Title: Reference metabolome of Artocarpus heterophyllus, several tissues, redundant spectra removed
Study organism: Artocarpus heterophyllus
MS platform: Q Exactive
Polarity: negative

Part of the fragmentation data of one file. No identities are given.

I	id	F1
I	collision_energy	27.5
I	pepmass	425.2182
# Mass  relative abundance %
309.207  100
71.013  25
115.003  15
310.211  10
72.992  9
133.013  7
291.196  6
199.098  4
125.096  4
247.206  3
171.102  3
211.134  3
200.105  3
201.112  3
407.209  2
195.138  2
//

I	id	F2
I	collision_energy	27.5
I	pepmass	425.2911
# Mass  relative abundance %
425.291  100
211.133  32
195.138  25
213.149  9
183.138  9
267.066  8
315.271  3
377.271  3
59.012  2
407.279  2
359.260  2
183.045  2
212.137  2
96.959  2
80.964  1
393.171  1
71.012  1
235.827  1
//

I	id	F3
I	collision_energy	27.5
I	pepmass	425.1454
# Mass  relative abundance %
137.023  100
93.033  66
138.027  3
94.037  2
//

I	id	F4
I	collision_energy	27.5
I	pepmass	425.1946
# Mass  relative abundance %
96.959  100
263.059  29
137.023  20
191.055  15
59.012  15
125.023  13
407.076  10
71.013  9
425.197  6
109.028  6
151.039  6
255.028  5
85.028  5
93.033  5
177.019  5
135.044  5
79.956  5
175.039  4
89.023  4
173.046  4
101.023  4
83.013  3
149.858  3
123.045  3
219.071  3
//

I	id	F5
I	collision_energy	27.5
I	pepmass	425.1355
# Mass  relative abundance %
425.135  100
219.077  88
205.050  53
157.076  34
179.070  30
164.047  28
59.012  28
209.081  25
190.027  21
112.003  20
149.023  20
132.044  17
144.044  15
171.102  13
86.024  13
149.060  13
215.092  10
131.037  9
310.108  8
245.056  7
248.093  6
295.084  6
353.114  6
381.145  6
175.002  5
252.066  5
96.959  5
137.023  5
//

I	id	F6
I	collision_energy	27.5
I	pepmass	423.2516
# Mass  relative abundance %
255.233  100
256.236  8
423.252  6
78.958  6
110.984  4
167.010  3
185.021  3
//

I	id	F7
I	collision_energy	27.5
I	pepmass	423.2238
# Mass  relative abundance %
423.224  100
291.181  75
71.013  59
101.023  57
59.013  40
73.028  30
85.028  28
161.045  25
113.023  24
99.008  18
83.013  16
89.023  12
55.018  7
292.185  7
159.029  6
57.033  5
95.013  4
72.992  3
97.028  3
86.000  2
87.007  2
129.018  2
131.034  2
58.005  2
111.007  2
75.008  2
143.034  2
//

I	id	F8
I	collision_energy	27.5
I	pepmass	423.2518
# Mass  relative abundance %
255.233  100
423.252  14
78.958  13
167.011  11
110.984  9
256.236  9
185.021  2
//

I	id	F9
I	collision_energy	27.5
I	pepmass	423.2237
# Mass  relative abundance %
423.224  100
291.181  77
71.013  61
101.023  60
59.013  39
85.028  35
73.028  31
113.023  23
161.045  23
99.008  15
83.013  14
89.023  11
55.018  6
292.185  5
159.029  5
95.013  4
72.992  4
57.033  4
97.028  3
87.008  3
70.989  2
86.000  2
125.023  2
131.034  2
111.008  2
129.018  2
143.035  2
58.005  2
//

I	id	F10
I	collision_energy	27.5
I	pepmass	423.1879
# Mass  relative abundance %
59.013  100
96.959  73
423.189  56
381.177  45
71.013  36
249.134  33
57.974  29
101.023  28
73.028  24
85.028  18
187.097  15
113.023  14
125.096  14
161.045  10
99.008  10
89.023  8
83.013  7
57.033  4
98.955  4
382.181  4
125.023  3
95.013  3
363.168  3
55.018  3
87.008  2
291.146  2
250.138  2
131.034  2
//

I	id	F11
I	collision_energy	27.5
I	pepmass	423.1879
# Mass  relative abundance %
59.013  100
381.176  29
423.187  28
249.134  24
71.013  20
101.023  20
73.028  17
85.028  12
113.023  10
99.008  7
161.045  6
83.013  6
89.023  5
96.959  4
125.023  3
109.028  3
87.008  3
135.044  3
363.166  3
191.056  2
153.019  2
69.034  2
119.034  2
120.995  2
//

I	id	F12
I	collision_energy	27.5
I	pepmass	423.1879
# Mass  relative abundance %
59.013  100
423.187  43
381.177  43
249.134  39
101.023  32
71.013  28
73.028  23
85.028  15
113.023  14
99.008  9
161.045  9
83.013  7
89.023  6
382.180  4
291.145  3
131.034  3
95.013  2
231.123  2
55.018  2
159.029  2
97.028  2
125.023  2
250.139  2
//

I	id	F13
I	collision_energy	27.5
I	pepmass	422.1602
# Mass  relative abundance %
306.077  100
59.013  98
89.023  58
125.023  56
191.056  55
143.045  47
71.012  47
285.040  36
128.034  36
101.023  33
85.028  27
119.034  26
272.088  23
137.024  22
254.079  20
261.134  18
210.087  17
74.023  17
113.024  16
288.067  14
102.027  14
87.008  14
83.013  12
69.033  11
143.035  10
90.027  10
72.992  10
145.030  9
//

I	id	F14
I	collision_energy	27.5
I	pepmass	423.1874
# Mass  relative abundance %
261.134  100
73.028  44
59.013  41
187.097  26
201.113  19
243.124  7
199.133  6
262.138  6
423.185  5
303.147  4
71.013  4
149.060  3
87.044  2
101.023  2
113.023  2
89.023  2
85.028  2
109.028  2
125.096  2
//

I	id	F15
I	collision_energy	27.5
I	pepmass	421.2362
# Mass  relative abundance %
88.987  100
121.028  75
262.118  75
122.032  34
331.188  27
193.084  26
269.046  24
97.028  20
97.065  15
59.013  14
137.097  12
80.964  11
163.038  11
89.023  10
410.809  9
309.207  9
59.067  7
//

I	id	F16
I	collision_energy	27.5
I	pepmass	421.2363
# Mass  relative abundance %
88.987  100
403.249  63
121.029  62
269.046  50
185.118  46
233.154  40
331.189  34
349.201  32
97.028  31
59.013  31
241.050  24
93.033  22
299.057  22
60.992  21
270.050  20
147.081  19
123.045  19
410.377  18
313.179  18
139.113  17
165.091  17
96.959  16
122.033  16
257.045  16
233.117  16
129.103  13
50.021  12
80.964  12
//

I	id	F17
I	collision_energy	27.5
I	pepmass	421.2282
# Mass  relative abundance %
80.964  100
421.226  21
185.021  8
110.984  4
78.958  2
253.217  2
//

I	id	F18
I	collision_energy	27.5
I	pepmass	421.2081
# Mass  relative abundance %
59.013  100
319.176  14
361.187  8
269.046  6
71.012  6
101.023  5
153.019  5
185.118  4
152.011  4
89.023  4
109.028  4
96.959  3
73.028  3
113.023  3
301.166  3
85.028  3
108.021  3
93.033  2
270.053  2
161.045  2
241.051  2
//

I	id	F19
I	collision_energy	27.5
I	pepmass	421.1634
# Mass  relative abundance %
59.013  100
421.161  48
71.012  30
155.106  25
377.182  24
73.028  23
101.023  23
199.097  21
217.108  20
403.233  19
89.023  18
113.023  16
259.118  15
191.056  13
135.043  12
87.045  10
85.028  10
56.021  9
187.097  9
94.073  8
//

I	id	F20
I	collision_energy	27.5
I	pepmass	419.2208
# Mass  relative abundance %
80.964  100
59.013  48
87.008  46
342.718  37
383.131  33
223.186  33
53.971  31
55.989  31
332.867  30
271.785  30
206.140  29
183.222  28
//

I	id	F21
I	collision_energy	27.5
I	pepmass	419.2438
# Mass  relative abundance %
401.233  100
419.243  47
231.139  31
125.096  19
187.149  17
249.149  16
402.236  12
383.223  7
65.038  5
97.065  5
59.012  5
391.247  4
357.243  4
209.118  4
213.128  4
123.080  4
83.049  3
91.054  3
339.235  3
345.244  2
133.101  2
250.121  2
//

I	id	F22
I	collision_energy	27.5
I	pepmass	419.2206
# Mass  relative abundance %
401.233  100
231.139  32
59.012  27
125.096  19
187.149  16
249.150  10
96.959  8
269.046  7
93.909  7
307.086  7
105.070  7
213.127  7
//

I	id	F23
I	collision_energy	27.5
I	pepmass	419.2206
# Mass  relative abundance %
304.193  100
125.096  75
358.238  70
59.012  65
396.797  65
139.061  65
299.746  64
146.960  54
89.971  53
//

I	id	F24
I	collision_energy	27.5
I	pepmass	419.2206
# Mass  relative abundance %
88.987  100
329.174  50
59.012  38
94.931  26
129.843  25
205.789  24
//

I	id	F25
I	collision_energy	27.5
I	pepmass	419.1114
# Mass  relative abundance %
337.108  100
133.029  21
221.082  18
203.071  12
159.081  11
338.112  10
59.013  8
96.959  5
157.065  5
159.014  3
80.964  3
277.182  3
282.054  2
//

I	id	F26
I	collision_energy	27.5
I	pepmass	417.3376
# Mass  relative abundance %
135.044  100
417.338  63
402.314  14
107.049  12
161.061  4
136.047  3
403.317  2
122.037  2
//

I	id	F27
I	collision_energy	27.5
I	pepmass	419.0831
# Mass  relative abundance %
191.055  100
85.028  21
153.018  20
93.034  19
109.028  11
173.044  10
72.992  10
209.009  9
137.023  9
155.034  8
165.019  8
227.020  8
111.044  7
125.023  6
181.013  6
183.029  6
71.012  6
192.059  6
59.012  5
139.039  4
69.033  4
87.008  4
127.039  4
67.018  4
121.029  4
97.028  3
95.049  3
163.002  3
//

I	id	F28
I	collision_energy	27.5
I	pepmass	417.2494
# Mass  relative abundance %
71.013  100
59.013  77
101.023  64
89.023  44
113.023  41
85.028  38
161.045  36
417.249  30
73.028  22
119.034  18
83.013  10
99.008  9
95.013  8
159.029  8
143.034  6
72.992  5
57.033  5
55.018  4
87.008  4
58.005  4
179.055  3
125.023  2
131.034  2
//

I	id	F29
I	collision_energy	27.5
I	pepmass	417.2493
# Mass  relative abundance %
71.013  100
59.013  75
101.023  73
89.023  48
113.023  41
85.028  36
161.045  33
417.249  23
119.034  23
73.028  22
83.013  11
99.008  8
159.029  7
143.034  7
179.055  7
95.013  7
72.992  5
87.007  5
57.033  5
55.018  4
58.005  4
87.044  3
125.023  3
255.196  2
97.028  2
131.034  2
//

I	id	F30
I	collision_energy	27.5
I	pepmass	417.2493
# Mass  relative abundance %
71.013  100
101.023  56
59.012  51
85.028  42
113.023  41
161.045  36
89.023  28
73.028  25
119.034  12
99.008  11
83.013  9
159.029  8
95.013  7
55.018  5
57.033  5
72.992  4
87.007  4
143.034  4
87.044  3
58.005  3
125.024  3
129.019  2
97.029  2
181.051  2
//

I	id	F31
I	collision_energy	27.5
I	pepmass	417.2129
# Mass  relative abundance %
59.013  100
//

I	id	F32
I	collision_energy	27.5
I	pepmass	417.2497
# Mass  relative abundance %
59.013  100
71.013  94
89.023  65
101.023  62
113.023  39
119.034  34
85.028  33
417.248  31
161.045  27
73.028  15
179.055  11
255.197  11
83.013  10
99.007  8
72.992  7
143.034  7
95.013  6
159.029  6
55.017  5
87.008  5
58.005  5
125.023  4
131.034  4
57.033  4
109.028  4
149.045  3
75.007  2
87.044  2
//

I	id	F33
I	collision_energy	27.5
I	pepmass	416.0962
# Mass  relative abundance %
75.007  100
59.013  45
89.023  40
85.028  39
71.013  33
87.007  30
179.055  21
101.023  21
72.992  18
341.108  15
113.023  14
125.023  13
152.011  12
129.018  11
161.044  10
111.008  10
119.033  10
416.096  10
143.034  9
380.118  9
205.035  8
109.028  8
141.019  8
152.034  7
110.023  7
362.110  7
373.076  7
97.028  6
//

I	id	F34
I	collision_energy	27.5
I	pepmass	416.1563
# Mass  relative abundance %
59.013  100
71.013  3
85.028  2
94.029  2
101.023  2
//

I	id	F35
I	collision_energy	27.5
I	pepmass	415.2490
# Mass  relative abundance %
415.248  100
231.139  25
187.149  11
125.096  6
59.013  6
65.038  5
105.070  4
245.154  4
79.054  3
91.054  3
201.164  3
288.173  3
129.070  2
383.224  2
232.142  2
213.128  2
97.065  1
339.232  1
188.151  1
249.149  1
355.264  1
71.012  1
275.165  1
299.164  1
133.101  1
159.117  1
115.054  1
153.091  1
//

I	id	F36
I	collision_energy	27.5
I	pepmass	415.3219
# Mass  relative abundance %
415.322  100
70.074  1
70.070  1
//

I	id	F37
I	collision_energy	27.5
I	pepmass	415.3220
# Mass  relative abundance %
415.322  100
59.013  1
71.074  1
//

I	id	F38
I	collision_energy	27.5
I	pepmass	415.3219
# Mass  relative abundance %
415.322  100
385.275  1
//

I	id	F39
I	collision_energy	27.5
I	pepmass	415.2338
# Mass  relative abundance %
59.012  100
71.013  9
101.023  5
113.023  5
85.028  5
89.023  4
73.028  2
//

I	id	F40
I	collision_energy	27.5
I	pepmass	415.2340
# Mass  relative abundance %
59.013  100
71.013  4
101.023  2
//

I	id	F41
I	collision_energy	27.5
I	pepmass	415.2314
# Mass  relative abundance %
337.217  100
77.005  77
338.221  11
415.231  11
74.990  7
309.223  2
59.013  2
149.096  2
147.081  2
187.112  2
//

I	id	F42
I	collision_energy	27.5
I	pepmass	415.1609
# Mass  relative abundance %
59.013  100
223.133  74
165.040  67
71.013  20
415.158  15
267.124  14
105.018  13
87.007  12
147.029  10
101.023  10
121.065  10
161.045  8
85.028  8
113.023  7
99.008  7
224.137  5
73.028  5
89.023  5
191.055  4
57.033  3
161.133  2
83.013  2
95.013  2
//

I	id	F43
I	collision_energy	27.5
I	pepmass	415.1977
# Mass  relative abundance %
59.013  100
71.013  8
101.023  5
85.028  4
89.023  4
303.085  4
211.134  3
137.023  3
113.023  2
73.028  2
//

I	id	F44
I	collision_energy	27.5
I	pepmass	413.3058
# Mass  relative abundance %
413.306  100
69.324  2
//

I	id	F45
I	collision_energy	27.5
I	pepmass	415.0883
# Mass  relative abundance %
85.028  100
191.019  21
57.033  11
209.030  10
147.029  6
59.013  5
129.018  5
149.024  4
71.012  3
164.047  3
84.020  2
223.061  2
86.032  2
196.037  2
//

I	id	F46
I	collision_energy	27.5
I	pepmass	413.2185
# Mass  relative abundance %
59.013  100
71.013  3
101.023  2
//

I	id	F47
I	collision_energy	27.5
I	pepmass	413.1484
# Mass  relative abundance %
96.959  100
293.046  95
413.148  76
59.013  32
333.191  26
151.039  18
117.033  18
273.171  15
175.002  9
136.016  8
294.048  7
173.024  7
209.081  5
137.023  5
251.129  5
131.013  4
134.036  4
271.191  4
353.127  4
193.050  4
71.013  3
195.138  3
315.181  3
335.057  3
85.028  3
149.059  3
219.077  3
157.077  3
//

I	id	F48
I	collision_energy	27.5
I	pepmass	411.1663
# Mass  relative abundance %
205.123  100
59.013  77
71.013  40
89.023  35
249.113  35
161.133  28
187.112  26
113.023  25
101.023  20
229.123  19
211.133  14
119.034  12
85.028  10
179.056  6
206.127  6
73.028  5
83.049  4
247.134  4
83.013  4
95.013  4
411.169  4
79.054  4
81.033  4
99.044  3
369.153  3
57.033  3
72.992  3
161.045  3
//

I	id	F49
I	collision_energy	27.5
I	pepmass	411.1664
# Mass  relative abundance %
59.013  100
205.123  98
211.134  86
71.013  63
89.023  47
161.133  31
113.024  30
187.112  30
101.023  26
249.113  25
229.124  16
119.034  16
85.028  11
95.013  11
179.055  10
185.133  10
96.959  10
73.028  9
123.044  9
63.952  8
99.045  7
72.992  7
206.965  7
213.150  7
216.845  7
57.033  7
//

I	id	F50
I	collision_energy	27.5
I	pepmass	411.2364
# Mass  relative abundance %
193.084  100
329.233  83
233.116  48
171.102  45
351.214  43
139.112  40
59.013  17
211.133  14
251.126  13
251.115  13
165.127  11
99.080  9
127.112  8
330.238  8
125.096  8
249.110  7
157.122  6
395.205  6
231.100  5
333.194  5
194.088  5
229.145  5
221.115  5
209.079  4
237.098  4
352.218  4
411.231  4
101.023  4
//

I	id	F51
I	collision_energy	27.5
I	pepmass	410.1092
# Mass  relative abundance %
191.055  100
72.992  48
236.056  45
410.109  30
135.044  27
93.033  24
173.045  20
218.045  14
85.028  13
162.055  9
87.008  9
174.056  7
147.044  7
200.035  6
137.023  6
111.044  5
392.101  5
176.035  4
218.010  4
165.055  4
67.018  4
71.012  3
109.028  3
127.039  3
173.023  3
192.059  3
121.028  3
272.079  3
//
